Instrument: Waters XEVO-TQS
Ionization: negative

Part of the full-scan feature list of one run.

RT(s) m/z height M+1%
328 283.990 3.2e6 -
328 121.058 3.0e6 -
328 312.606 2.8e6 -
328 255.950 2.3e6 -
328 120.866 2.2e6 -
328 314.847 2.0e6 -
328 301.851 1.3e6 -
331 164.914 6.4e6 -
331 255.566 5.1e6 -
331 164.658 4.9e6 -
331 123.427 4.3e6 -
331 478.019 3.8e6 -
331 165.234 3.8e6 -
331 449.981 3.7e6 -
331 208.000 3.5e6 -
331 296.986 3.4e6 -
331 292.889 3.3e6 -
331 165.298 2.8e6 -
331 164.529 2.8e6 -
331 294.553 2.6e6 -
331 121.122 2.6e6 -
331 164.465 2.4e6 -
331 256.014 2.4e6 -
331 314.590 1.8e6 -
331 314.462 1.6e6 -
333 164.978 5.5e6 -
333 165.170 4.7e6 -
333 165.106 4.4e6 -
333 255.630 3.8e6 -
333 450.430 3.4e6 -
333 450.045 3.3e6 -
333 283.862 2.4e6 -
333 147.051 2.1e6 -
333 314.654 1.7e6 -
333 205.183 1.7e6 -
333 325.729 1.4e6 -
336 201.150 5.2e6 -
336 205.247 3.9e6 -
336 207.360 3.8e6 -
336 151.213 3.5e6 -
336 338.789 3.3e6 -
336 303.900 2.9e6 -
336 207.424 2.9e6 -
336 303.451 2.5e6 -
336 450.622 2.3e6 -
336 478.531 2.0e6 -
336 61.451 2.0e6 -
336 120.738 1.9e6 -
336 120.674 1.6e6 -
338 210.817 7.6e6 -
338 125.796 6.8e6 -
338 211.009 5.9e6 -
338 303.259 2.7e6 -
338 292.697 2.6e6 -
338 303.836 2.6e6 -
338 256.334 2.4e6 -
338 223.813 2.3e6 -
338 120.802 2.0e6 -
338 325.601 2.0e6 -
338 292.377 2.0e6 -
338 94.680 1.9e6 -
338 118.753 1.5e6 -
338 156.847 1.2e6 -
341 210.881 5.9e6 -
341 450.237 5.3e6 -
341 212.417 5.2e6 -
341 116.384 4.8e6 -
341 207.936 3.6e6 -
341 255.758 3.4e6 -
341 283.926 3.0e6 -
341 312.478 2.9e6 -
341 303.772 2.9e6 -
341 303.964 2.1e6 -
341 294.233 1.9e6 -
341 201.854 1.8e6 -
341 478.659 1.7e6 -
341 175.093 1.7e6 -
341 267.025 1.3e6 -
344 212.801 6.6e6 -
344 164.786 4.5e6 -
344 164.593 3.3e6 -
344 303.516 2.9e6 -
344 211.393 2.7e6 -
344 124.259 2.7e6 -
344 477.955 2.6e6 -
344 284.438 2.4e6 -
344 292.569 2.4e6 -
344 174.773 2.2e6 -
344 127.652 2.1e6 -
344 134.951 1.9e6 -
344 147.115 1.7e6 -
344 305.436 1.5e6 -
344 94.552 1.2e6 -
346 324.897 4.3e6 -
346 164.850 4.3e6 -
346 310.621 3.9e6 -
346 310.493 2.2e6 -
346 292.505 2.1e6 -
346 179.447 1.6e6 -
346 223.621 1.5e6 -
349 165.042 4.9e6 -
349 146.859 3.7e6 -
349 478.403 3.6e6 -
349 297.178 2.7e6 -
349 303.387 2.3e6 -
349 312.734 2.1e6 -
349 120.994 1.9e6 -
349 118.945 1.5e6 -
352 61.515 3.7e6 -
352 207.680 3.3e6 -
352 213.185 3.3e6 -
352 303.644 2.7e6 -
352 339.429 2.7e6 -
352 223.493 2.5e6 -
352 311.518 2.4e6 -
352 127.781 2.3e6 -
352 297.242 2.2e6 -
352 174.965 2.0e6 -
352 312.094 1.8e6 -
354 217.347 6.0e6 -
354 201.022 5.7e6 -
354 207.744 4.1e6 -
354 312.670 2.3e6 -
354 324.513 2.3e6 -
354 284.182 2.2e6 -
354 451.390 2.0e6 -
354 223.941 1.9e6 -
354 314.398 1.9e6 -
354 339.493 1.7e6 -
354 225.797 1.1e6 -
354 339.621 1.1e6 -
357 212.673 6.0e6 -
357 450.109 3.1e6 -
357 312.862 2.6e6 -
357 312.222 2.4e6 -
357 312.926 2.0e6 -
357 297.306 1.9e6 -
357 121.314 1.5e6 -
357 217.731 1.4e6 -
360 311.454 4.3e6 -
360 125.412 3.9e6 -
360 256.206 2.6e6 -
360 203.198 2.2e6 -
360 121.250 1.8e6 -
360 301.787 1.6e6 -
360 305.628 1.5e6 -
362 61.579 4.5e6 -
362 121.186 2.7e6 -
362 296.602 2.7e6 -
362 174.581 2.4e6 -
362 174.645 2.4e6 -
362 477.827 1.6e6 -
362 301.851 1.6e6 -
362 295.129 1.4e6 -
365 312.350 3.8e6 -
365 303.323 2.9e6 -
365 256.270 2.9e6 -
365 296.538 2.8e6 -
365 284.438 2.2e6 -
365 292.825 2.1e6 -
365 295.001 2.0e6 -
365 254.542 1.7e6 -
365 305.756 1.6e6 -
365 294.297 1.6e6 -
365 314.526 1.5e6 -
365 292.249 1.4e6 -
367 114.336 6.8e6 -
367 61.963 5.6e6 -
367 61.835 5.1e6 -
367 62.027 5.0e6 -
367 62.091 4.2e6 -
367 283.990 2.4e6 -
367 303.964 2.2e6 -
367 296.346 1.1e6 -
370 282.582 4.2e6 -
370 61.707 3.8e6 -
370 294.489 2.8e6 -
370 284.246 2.6e6 -
370 294.681 2.6e6 -
370 292.633 2.4e6 -
370 292.312 2.3e6 -
370 450.942 2.1e6 -
370 256.462 1.4e6 -
373 203.262 3.9e6 -
373 255.694 3.2e6 -
373 294.745 3.0e6 -
373 61.451 2.6e6 -
375 127.909 3.0e6 -
375 127.717 1.8e6 -
375 293.017 1.8e6 -
375 207.360 1.7e6 -
375 292.441 1.7e6 -
375 147.051 1.6e6 -
375 284.566 1.4e6 -
378 224.005 3.5e6 -
378 223.749 2.5e6 -
378 62.283 2.3e6 -
378 292.377 2.1e6 -
381 214.530 6.9e6 -
381 294.937 2.5e6 -
383 212.545 5.8e6 -
383 294.873 3.6e6 -
383 165.234 2.8e6 -
383 303.579 2.4e6 -
383 339.493 2.3e6 -
383 119.009 1.6e6 -
383 305.372 1.3e6 -
386 61.643 3.8e6 -
386 255.886 2.3e6 -
386 303.195 1.8e6 -
386 118.881 1.7e6 -
386 134.631 1.1e6 -
389 164.722 3.8e6 -
389 301.467 2.6e6 -
389 284.502 2.3e6 -
389 310.365 1.5e6 -
391 450.750 2.1e6 -
391 449.661 2.0e6 -
394 61.899 4.8e6 -
394 223.557 1.9e6 -
394 215.298 1.7e6 -
396 208.064 3.4e6 -
396 207.552 2.6e6 -
396 210.945 2.0e6 -
396 478.531 1.9e6 -
399 214.850 7.3e6 -
399 215.042 7.2e6 -
399 214.722 6.5e6 -
399 215.106 5.5e6 -
399 215.170 5.3e6 -
399 215.234 3.0e6 -
399 212.225 2.3e6 -
399 127.973 2.2e6 -
399 326.177 1.8e6 -
399 324.513 1.7e6 -
399 339.557 1.7e6 -
399 179.447 1.4e6 -
399 223.941 1.4e6 -
399 136.744 1.3e6 -
402 214.978 6.6e6 -
402 450.686 2.2e6 -
402 292.761 2.2e6 -
402 94.488 2.0e6 -
402 206.335 1.4e6 -
402 294.233 1.4e6 -
402 221.956 1.2e6 -
404 340.965 3.0e6 -
404 255.758 2.3e6 -
404 119.073 2.0e6 -
404 172.724 1.8e6 -
404 116.320 1.8e6 -
404 223.429 1.4e6 -
407 207.872 3.3e6 -
407 292.889 2.0e6 -
407 303.900 1.8e6 -
407 301.147 1.3e6 -
410 121.122 2.7e6 -
410 134.887 1.8e6 -
410 284.438 1.6e6 -
410 175.029 1.6e6 -
410 477.891 1.2e6 -
412 117.345 7.5e6 -
412 115.360 2.0e6 -
412 292.377 1.8e6 -
412 128.165 1.7e6 -
412 301.787 1.6e6 -
412 223.493 1.5e6 -
415 116.448 7.6e6 -
415 207.808 3.5e6 -
415 284.246 3.2e6 -
415 178.486 1.6e6 -
415 137.128 1.5e6 -
415 174.773 1.5e6 -
415 256.334 1.4e6 -
417 338.661 4.3e6 -
417 172.788 2.0e6 -
417 338.533 1.9e6 -
417 292.441 1.7e6 -
417 311.518 1.6e6 -
417 146.795 1.6e6 -
417 221.572 1.4e6 -
417 121.058 1.4e6 -
417 120.866 1.3e6 -
420 303.964 2.1e6 -
420 312.990 2.1e6 -
420 284.374 1.9e6 -
420 172.660 1.8e6 -
420 195.132 1.7e6 -
420 478.019 1.6e6 -
420 150.829 1.4e6 -
420 301.659 1.4e6 -
423 172.980 2.7e6 -
423 194.748 2.4e6 -
423 194.619 2.3e6 -
423 284.182 2.2e6 -
423 146.603 2.0e6 -
423 172.596 2.0e6 -
423 297.306 1.8e6 -
423 173.044 1.8e6 -
423 297.370 1.5e6 -
423 312.158 1.1e6 -
425 173.108 2.5e6 -
425 301.979 2.0e6 -
425 478.467 1.9e6 -
425 146.987 1.3e6 -
425 293.017 1.2e6 -
425 150.573 1.2e6 -
428 256.206 2.6e6 -
428 303.195 2.2e6 -
428 174.837 2.0e6 -
431 312.222 2.1e6 -
431 127.781 1.6e6 -
431 325.601 1.4e6 -
431 312.670 1.4e6 -
433 134.055 3.8e6 -
433 312.286 2.8e6 -
433 134.823 1.9e6 -
433 301.851 1.5e6 -
433 127.909 1.4e6 -
433 237.257 1.0e6 -
436 135.015 3.0e6 -
436 305.692 2.0e6 -
436 314.526 1.2e6 -
439 172.852 2.1e6 -
439 210.881 1.7e6 -
439 282.582 1.5e6 -
439 200.509 1.4e6 -
441 305.820 2.0e6 -
444 212.865 6.5e6 -
444 133.927 6.1e6 -
444 134.119 5.7e6 -
444 133.735 5.6e6 -
444 133.607 5.5e6 -
444 134.183 5.2e6 -
444 133.671 5.0e6 -
444 133.799 4.9e6 -
444 133.991 4.4e6 -
444 133.863 4.1e6 -
444 115.360 3.3e6 -
444 70.927 2.8e6 -
444 71.183 2.5e6 -
444 70.991 1.9e6 -
444 303.708 1.7e6 -
444 295.001 1.7e6 -
444 312.798 1.7e6 -
444 89.046 1.7e6 -
444 88.726 1.3e6 -
446 134.247 4.3e6 -
446 134.311 2.7e6 -
446 135.143 2.1e6 -
446 312.926 2.0e6 -
446 118.689 1.7e6 -
446 303.323 1.7e6 -
446 303.900 1.5e6 -
446 146.859 1.1e6 -
449 165.234 2.3e6 -
449 223.429 1.7e6 -
449 478.339 1.5e6 -
449 478.019 1.3e6 -
452 223.685 2.3e6 -
452 207.424 2.2e6 -
452 284.374 1.4e6 -
454 125.348 2.6e6 -
454 150.893 1.4e6 -
457 61.451 1.8e6 -
457 120.930 1.8e6 -
457 294.361 1.8e6 -
457 134.503 1.5e6 -
460 164.593 3.0e6 -
460 135.079 2.1e6 -
460 256.142 1.8e6 -
460 62.283 1.8e6 -
460 221.764 1.5e6 -
462 303.579 2.8e6 -
462 118.881 1.8e6 -
462 121.058 1.7e6 -
462 118.817 1.5e6 -
465 194.491 5.2e6 -
465 134.695 2.3e6 -
465 119.201 2.2e6 -
465 119.137 2.0e6 -
465 314.782 2.0e6 -
465 326.241 1.5e6 -
465 127.909 1.4e6 -
468 195.068 7.6e6 -
468 194.940 7.2e6 -
468 194.684 6.8e6 -
468 194.748 6.8e6 -
468 175.157 6.8e6 -
468 194.619 6.3e6 -
468 194.555 5.7e6 -
468 195.132 5.6e6 -
468 252.813 3.9e6 -
468 194.427 3.8e6 -
468 195.196 3.7e6 -
468 252.941 3.1e6 -
468 312.670 2.7e6 -
468 312.734 2.6e6 -
468 252.749 2.4e6 -
468 478.211 1.9e6 -
